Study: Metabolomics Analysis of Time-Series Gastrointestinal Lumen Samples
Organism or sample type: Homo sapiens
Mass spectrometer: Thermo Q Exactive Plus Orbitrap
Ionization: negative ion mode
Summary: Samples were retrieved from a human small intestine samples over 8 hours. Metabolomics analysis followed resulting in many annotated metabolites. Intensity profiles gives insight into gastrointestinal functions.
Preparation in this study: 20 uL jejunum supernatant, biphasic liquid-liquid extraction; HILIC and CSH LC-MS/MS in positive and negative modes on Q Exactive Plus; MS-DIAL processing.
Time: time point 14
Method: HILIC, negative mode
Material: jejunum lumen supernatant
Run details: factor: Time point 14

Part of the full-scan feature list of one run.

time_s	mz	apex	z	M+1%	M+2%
348	162.8375	8.1e4	-	-	-
348	97.0027	6.0e5	-	-	-
348	329.0634	5.4e5	1	13	31
348	250.0711	5.3e5	1	12	-
348	281.6186	4.7e5	2	34	-
348	339.0920	3.8e5	1	18	-
348	584.2318	3.5e5	1	24	9
348	116.9269	3.4e5	-	-	-
348	284.0224	2.7e5	1	13	-
348	620.3030	2.7e5	1	27	11
348	158.0325	1.5e5	-	-	-
348	482.2922	1.3e5	1	29	-
348	140.0086	1.1e5	-	-	-
348	359.6428	1.0e5	2	41	-
348	160.8404	8.9e4	-	-	-
349	225.0229	1.7e5	-	-	-
349	480.3086	1.0e5	-	-	-
349	100.9320	3.7e5	-	-	-
349	193.0120	1.7e5	-	-	-
349	395.0969	1.2e5	-	-	-
349	423.0591	1.2e5	1	16	-
349	478.2924	8.7e4	-	-	-
349	338.1710	7.6e4	-	-	-
350	211.0712	3.5e5	-	-	-
350	315.1187	2.7e5	1	14	-
350	305.0898	1.3e5	-	-	-
350	175.0597	1.3e5	1	13	-
351	328.1609	4.9e5	2	37	-
351	476.2767	1.5e5	-	-	-
351	404.1813	1.5e5	1	24	-
351	526.3017	8.3e4	1	28	-
352	348.1765	8.9e4	-	-	-
352	452.2768	2.1e5	1	23	-
352	466.2330	8.2e4	1	27	-
353	213.0865	2.7e5	1	9	-
353	247.0271	2.3e5	1	11	-
353	355.1662	1.3e5	2	36	-
353	514.2828	1.3e5	1	32	-
353	218.1034	1.1e5	-	-	-
353	251.0547	7.4e4	-	-	-
354	489.2689	1.7e5	1	19	-
354	572.3247	1.4e5	1	37	-
354	542.3140	1.1e5	-	-	-
354	519.2157	8.5e4	-	-	-
354	549.2304	8.0e4	1	27	-
354	115.9191	1.5e5	-	-	-
355	227.0549	3.0e5	1	12	-
355	517.2192	2.6e5	1	26	-
355	266.6055	1.8e5	2	29	-
355	193.0488	1.5e5	-	-	-
355	552.3750	1.0e5	1	34	-
355	194.0445	8.0e4	-	-	-
355	160.0600	3.6e5	-	-	-
355	61.9868	1.9e5	-	-	-
355	296.0989	8.8e4	-	-	-
355	378.2152	3.2e5	1	17	32
356	100.9320	3.3e5	-	-	-
356	111.0296	1.9e5	-	-	-
356	308.6340	8.9e4	2	35	-
356	349.0917	8.9e4	1	19	-
356	61.9868	2.5e5	-	-	-
356	217.0341	1.6e5	1	10	-
356	217.0705	1.6e5	1	11	-
356	163.0597	1.2e5	-	-	-
356	84.0075	1.2e5	-	-	-
356	263.0763	9.8e4	-	-	-
356	435.0894	7.4e4	1	20	-
357	112.9840	3.9e5	-	-	-
357	275.1127	3.5e5	1	14	-
357	165.0178	9.4e4	-	-	-
357	87.0071	8.6e4	-	-	-
357	91.7752	7.9e4	-	-	-
357	423.0590	2.9e5	1	15	13
357	132.8662	6.1e5	-	-	-
358	489.2690	3.7e5	1	27	-
358	140.0085	2.7e5	-	-	-
358	221.0655	2.0e5	1	10	-
358	257.0424	1.6e5	1	12	30
359	87.0071	8.5e4	-	-	-
359	140.0085	4.6e5	1	5	-
359	154.0355	3.5e5	-	-	-
359	336.1584	2.0e5	2	49	-
360	218.1035	3.2e5	1	10	-
360	271.0814	2.2e5	-	-	-
360	725.3909	2.1e5	1	47	-
360	97.0027	2.0e5	-	-	-
360	551.3209	1.0e5	1	29	-
360	250.0183	9.3e4	-	-	-
360	353.0867	7.4e4	-	-	-
360	99.0184	7.4e4	-	-	-
360	470.2968	1.2e5	1	30	-
360	114.0293	1.1e5	-	-	-
360	132.8662	4.7e5	-	-	-
360	100.9320	3.2e5	-	-	-
360	220.0603	1.2e5	-	-	-
360	261.0872	8.6e4	1	9	-
361	512.2670	3.9e5	1	31	-
361	498.3283	1.2e5	1	27	-
361	713.3510	1.0e5	1	42	31
362	314.1136	2.7e5	1	21	-
